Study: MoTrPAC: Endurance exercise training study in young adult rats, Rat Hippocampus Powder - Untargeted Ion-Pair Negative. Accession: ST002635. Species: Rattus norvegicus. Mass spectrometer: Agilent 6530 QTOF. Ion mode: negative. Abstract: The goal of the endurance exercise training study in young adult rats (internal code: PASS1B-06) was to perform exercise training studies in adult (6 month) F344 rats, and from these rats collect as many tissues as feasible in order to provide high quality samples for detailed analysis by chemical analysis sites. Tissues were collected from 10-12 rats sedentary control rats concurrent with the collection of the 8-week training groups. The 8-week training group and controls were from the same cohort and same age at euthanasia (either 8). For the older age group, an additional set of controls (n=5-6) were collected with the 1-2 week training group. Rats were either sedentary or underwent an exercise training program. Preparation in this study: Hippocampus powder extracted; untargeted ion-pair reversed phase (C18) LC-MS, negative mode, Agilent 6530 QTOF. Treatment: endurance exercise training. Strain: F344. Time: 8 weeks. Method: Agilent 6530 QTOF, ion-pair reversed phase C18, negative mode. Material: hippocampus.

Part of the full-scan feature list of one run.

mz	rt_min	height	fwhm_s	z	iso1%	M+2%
651.077	16.85	1.1e3	25	-	-	-
1077.501	16.85	9.5e2	38	-	-	-
824.603	16.86	2.4e3	42	-	-	-
848.523	16.86	1.2e3	22	-	-	-
888.567	16.86	1.1e3	56	1	79	-
1082.718	16.86	9.8e2	40	-	-	-
1083.526	16.88	1.9e3	11	-	-	-
928.539	16.88	1.8e3	25	-	-	-
817.575	16.88	1.7e3	41	-	-	-
878.560	16.88	1.6e3	47	-	-	-
852.505	16.88	1.1e3	6	-	-	-
830.518	16.90	1.0e3	40	-	-	-
750.546	16.90	9.6e2	11	-	-	-
915.530	16.91	1.1e3	23	1	91	-
758.574	16.91	1.0e3	17	-	-	-
803.631	16.91	9.8e2	10	-	-	-
610.409	16.93	1.1e3	11	-	-	-
484.278	16.93	1.1e3	10	-	-	-
838.555	16.93	9.6e2	13	-	-	-
1018.013	16.95	3.0e3	10	2	103	-
613.383	16.95	1.7e3	10	1	49	-
851.537	16.95	1.4e3	18	-	-	-
768.528	16.95	1.3e3	15	-	-	-
1054.229	16.95	1.2e3	6	-	-	-
866.522	16.95	1.1e3	9	-	-	-
959.615	16.95	1.1e3	12	-	-	-
1039.019	16.96	1.1e3	11	2	82	-
917.541	16.96	1.0e3	10	-	-	-
835.534	16.98	1.1e3	15	-	-	-
803.621	16.98	1.0e3	12	-	-	-
833.493	16.98	9.6e2	8	-	-	-
359.296	17.00	3.5e3	6	-	-	-
639.400	17.00	1.4e3	14	-	-	-
953.033	17.00	1.3e3	7	-	-	-
1042.847	17.00	1.2e3	13	1	88	-
529.274	17.01	3.8e3	9	-	-	-
954.902	17.01	3.3e3	11	-	-	-
428.251	17.01	2.6e3	14	-	-	-
985.831	17.01	2.1e3	9	1	72	-
753.525	17.01	1.9e3	8	1	57	-
426.280	17.01	1.7e3	8	-	-	-
955.971	17.01	1.7e3	36	-	-	-
731.533	17.01	1.6e3	5	-	-	-
757.502	17.01	1.5e3	12	-	-	-
847.556	17.01	1.3e3	12	-	-	-
832.667	17.01	9.9e2	17	-	-	-
778.588	17.01	9.8e2	7	-	-	-
613.559	17.03	3.8e3	9	1	44	-
255.233	17.03	1.7e3	9	-	-	-
538.198	17.03	1.6e3	6	-	-	-
733.550	17.03	1.6e3	21	-	-	-
1014.811	17.03	1.6e3	11	1	62	-
836.528	17.03	1.2e3	8	-	-	-
754.519	17.03	1.0e3	9	-	-	-
977.776	17.03	1.0e3	4	-	-	-
699.228	17.03	9.3e2	8	-	-	-
1011.859	17.05	3.7e3	9	1	67	65
425.276	17.05	3.3e3	13	-	-	-
535.224	17.05	3.0e3	9	1	34	-
895.772	17.05	2.9e3	6	1	67	-
614.251	17.05	2.3e3	7	-	-	-
652.503	17.05	2.1e3	8	-	-	-
617.226	17.05	1.8e3	12	-	-	-
620.200	17.05	1.8e3	7	-	-	-
465.176	17.05	1.7e3	9	-	-	-
734.511	17.05	1.7e3	7	-	-	-
696.254	17.05	1.4e3	12	-	-	-
873.777	17.05	1.2e3	6	1	65	-
623.572	17.05	1.1e3	11	-	-	-
838.511	17.05	1.0e3	5	-	-	-
467.171	17.05	1.0e3	11	-	-	-
1029.874	17.06	3.3e3	15	1	84	44
510.255	17.06	2.3e3	10	1	50	-
756.499	17.06	2.2e3	9	-	-	-
431.226	17.06	1.9e3	8	-	-	-
507.279	17.06	1.7e3	15	-	-	-
873.573	17.06	1.2e3	7	-	-	-
513.228	17.06	1.2e3	11	-	-	-
889.520	17.06	1.1e3	13	-	-	-
429.253	17.06	1.1e3	12	-	-	-
810.501	17.06	9.9e2	18	-	-	-
611.278	17.08	2.0e3	8	-	-	-
762.535	17.08	1.9e3	8	-	-	-
825.600	17.08	1.2e3	23	-	-	-
530.277	17.08	1.2e3	12	-	-	-
955.905	17.08	1.2e3	9	-	-	-
636.426	17.08	1.1e3	12	-	-	-
735.506	17.08	1.1e3	9	-	-	-
726.627	17.08	9.3e2	17	-	-	-
947.968	17.10	2.5e3	8	2	118	-
835.527	17.10	1.3e3	17	-	-	-
958.484	17.10	1.0e3	12	-	-	-
958.964	17.11	2.3e3	10	2	101	-
496.310	17.11	1.1e3	38	-	-	-
1069.598	17.11	1.1e3	4	2	95	-
394.258	17.13	1.7e3	9	-	-	-
957.475	17.13	1.7e3	9	2	79	-
615.536	17.13	1.5e3	7	-	-	-
776.584	17.13	1.1e3	29	-	-	-
725.627	17.13	1.0e3	11	-	-	-
